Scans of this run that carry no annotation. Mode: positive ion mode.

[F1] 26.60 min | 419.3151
s (over 50%): [149.023]
m (10 to 50%): [57.071 / 71.086 / 85.102]
w (up to 10%): [150.026 / 214.917]

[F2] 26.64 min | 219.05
s (over 50%): [191.059]
m (10 to 50%): [136.931 / 147.033 / 154.941 / 172.952 / 173.048 / 219.054]
w (up to 10%): [56.965 / 103.007 / 129.022 / 165.043 / 192.062 / 209.069]

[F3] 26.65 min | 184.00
s (over 50%): [84.960]
m (10 to 50%): [69.034 / 102.970 / 113.964 / 125.986 / 143.997]
w (up to 10%): [83.050 / 98.984 / 101.950 / 105.034 / 119.002 / 119.960 / 120.981 / 137.971 / 141.958]

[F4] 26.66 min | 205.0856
s (over 50%): [149.023]
m (10 to 50%): [145.017 / 163.027 / 187.081]
w (up to 10%): [57.071 / 87.044 / 100.991 / 119.002 / 131.019 / 150.026 / 163.940 / 177.079]

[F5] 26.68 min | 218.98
s (over 50%): [147.033 / 191.059]
m (10 to 50%): [129.022 / 154.941 / 172.952 / 173.048]
w (up to 10%): [56.965 / 103.007 / 136.931 / 165.043 / 192.062 / 209.069]

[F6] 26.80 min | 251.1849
s (over 50%): [59.050 / 149.023]
m (10 to 50%): [120.057 / 152.047 / 214.917]
w (up to 10%): [81.070 / 84.960 / 95.086 / 101.060 / 150.026 / 161.096 / 162.099 / 163.075 / 177.054 / 187.027 / 191.059 / 232.928]

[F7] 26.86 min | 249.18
s (over 50%): [161.096]
m (10 to 50%): [118.078 / 150.067 / 160.124 / 184.969 / 191.059]
w (up to 10%): [133.101 / 145.017 / 162.099 / 173.048 / 176.119 / 179.990 / 189.091 / 202.980 / 209.025 / 231.101]

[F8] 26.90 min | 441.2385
s (over 50%): [189.091 / 259.169]
m (10 to 50%): [120.081 / 210.112 / 249.112 / 260.172 / 357.180 / 441.238]
w (up to 10%): [171.080 / 190.094 / 198.091 / 241.158 / 264.123 / 279.170 / 311.174 / 358.184 / 387.191 / 405.202]

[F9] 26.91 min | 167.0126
s (over 50%): [84.960]
m (10 to 50%): [102.970 / 125.986]
w (up to 10%): [120.981]

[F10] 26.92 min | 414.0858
s (over 50%): [84.960 / 391.069]
m (10 to 50%): [102.970 / 171.116 / 199.112 / 227.106 / 257.085 / 283.063 / 296.035 / 301.074 / 314.045 / 319.084 / 329.068 / 345.064 / 363.075 / 373.059]
w (up to 10%): [209.096 / 347.079]

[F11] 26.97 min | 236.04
s (over 50%): [154.941 / 191.059 / 219.053]
m (10 to 50%): [136.931 / 147.033 / 172.952 / 173.048 / 177.957]
w (up to 10%): [101.060 / 129.022 / 172.943 / 179.106 / 189.020 / 190.962 / 195.968 / 207.031 / 209.069 / 217.195]

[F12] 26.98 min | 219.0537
s (over 50%): [147.033 / 191.059]
m (10 to 50%): [129.022 / 154.941 / 165.043 / 172.952 / 173.048 / 219.054]
w (up to 10%): [103.007 / 136.931 / 192.062 / 209.069]

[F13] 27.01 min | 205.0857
s (over 50%): [149.023]
m (10 to 50%): [119.002 / 145.017 / 163.027 / 177.079 / 187.081]
w (up to 10%): [56.965 / 57.071 / 87.044 / 100.991 / 131.019 / 133.007 / 150.026 / 163.940 / 176.082]

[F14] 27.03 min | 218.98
s (over 50%): [147.033 / 191.059]
m (10 to 50%): [129.022 / 154.941 / 172.952 / 173.048]
w (up to 10%): [103.007 / 136.931 / 165.043 / 192.062 / 209.069]

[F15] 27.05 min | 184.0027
s (over 50%): [84.960]
m (10 to 50%): [69.034 / 102.970 / 113.964 / 119.002 / 125.986 / 143.996]
w (up to 10%): [56.965 / 83.050 / 95.086 / 98.984 / 100.991 / 101.950 / 105.034 / 119.960 / 120.981 / 141.958]

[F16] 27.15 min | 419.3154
s (over 50%): [149.023]
m (10 to 50%): [57.071 / 71.086 / 85.102 / 118.086]
w (up to 10%): [150.027 / 214.917]

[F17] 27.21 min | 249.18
s (over 50%): [161.096]
m (10 to 50%): [118.078 / 150.067 / 160.124 / 162.099 / 184.969 / 191.059]
w (up to 10%): [84.960 / 133.101 / 147.032 / 173.048 / 176.119 / 179.990 / 203.106 / 209.024 / 231.101]

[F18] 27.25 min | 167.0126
s (over 50%): [84.960]
m (10 to 50%): [102.970 / 125.986]
w (up to 10%): [120.981]

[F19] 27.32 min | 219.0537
s (over 50%): [191.059]
m (10 to 50%): [129.022 / 147.033 / 154.941 / 172.952 / 173.048 / 219.054]
w (up to 10%): [103.007 / 136.931 / 165.043 / 192.062 / 209.069]

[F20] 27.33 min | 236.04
s (over 50%): [154.941 / 191.059 / 219.054]
m (10 to 50%): [136.931 / 147.033 / 172.952 / 173.048 / 177.957 / 195.968]
w (up to 10%): [101.060 / 129.022 / 172.943 / 179.106 / 189.020 / 190.962 / 207.031 / 209.069 / 217.195]

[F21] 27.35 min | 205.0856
s (over 50%): [149.023]
m (10 to 50%): [145.017 / 163.027]
w (up to 10%): [56.966 / 57.071 / 87.045 / 100.991 / 119.002 / 131.019 / 133.007 / 150.026 / 163.940 / 176.083 / 177.079 / 187.081]

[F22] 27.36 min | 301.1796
s (over 50%): [241.158]
m (10 to 50%): [70.066 / 151.075 / 191.059 / 215.106 / 220.049 / 238.059 / 242.162 / 269.044 / 283.060 / 283.169 / 285.185 / 301.179]
w (up to 10%): [175.064 / 218.910 / 236.940 / 237.908 / 238.143]

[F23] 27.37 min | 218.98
s (over 50%): [191.059]
m (10 to 50%): [129.022 / 147.032 / 154.941 / 172.952 / 173.048]
w (up to 10%): [103.007 / 136.931 / 165.043 / 209.069]

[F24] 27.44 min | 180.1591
s (over 50%): [56.966 / 97.992]
m (10 to 50%): [116.002]
w (up to 10%): [89.060 / 98.976 / 105.034 / 111.969 / 116.986 / 121.101 / 123.044 / 123.080 / 145.017 / 163.028]

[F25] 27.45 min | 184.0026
s (over 50%): [84.960]
m (10 to 50%): [69.034 / 102.970 / 113.964 / 119.002 / 125.986 / 143.997]
w (up to 10%): [56.966 / 83.050 / 85.029 / 98.984 / 99.044 / 100.991 / 101.950 / 119.960 / 120.981 / 141.958]

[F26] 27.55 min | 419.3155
s (over 50%): [149.023]
m (10 to 50%): [57.071 / 71.086 / 85.102 / 118.086]
w (up to 10%): [86.061 / 150.026 / 151.075 / 214.917]

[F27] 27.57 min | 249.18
s (over 50%): [161.096]
m (10 to 50%): [118.078 / 150.067 / 162.099 / 184.969 / 191.059]
w (up to 10%): [84.960 / 133.101 / 147.033 / 160.124 / 173.048 / 176.119 / 203.106 / 209.025 / 231.101]

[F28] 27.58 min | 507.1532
s (over 50%): [219.054]
m (10 to 50%): [173.048 / 191.059]
w (up to 10%): [147.033 / 237.064]

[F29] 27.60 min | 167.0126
s (over 50%): [84.960]
m (10 to 50%): [102.970 / 125.986]
w (up to 10%): [120.981]

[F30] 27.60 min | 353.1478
s (over 50%): [219.054]
m (10 to 50%): [173.048 / 191.059]
w (up to 10%): [74.097 / 220.057 / 237.064 / 307.142]

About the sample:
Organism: Aspergillus wentii
MS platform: Q Exactive
Title: FAC-MS A terreus
MassIVE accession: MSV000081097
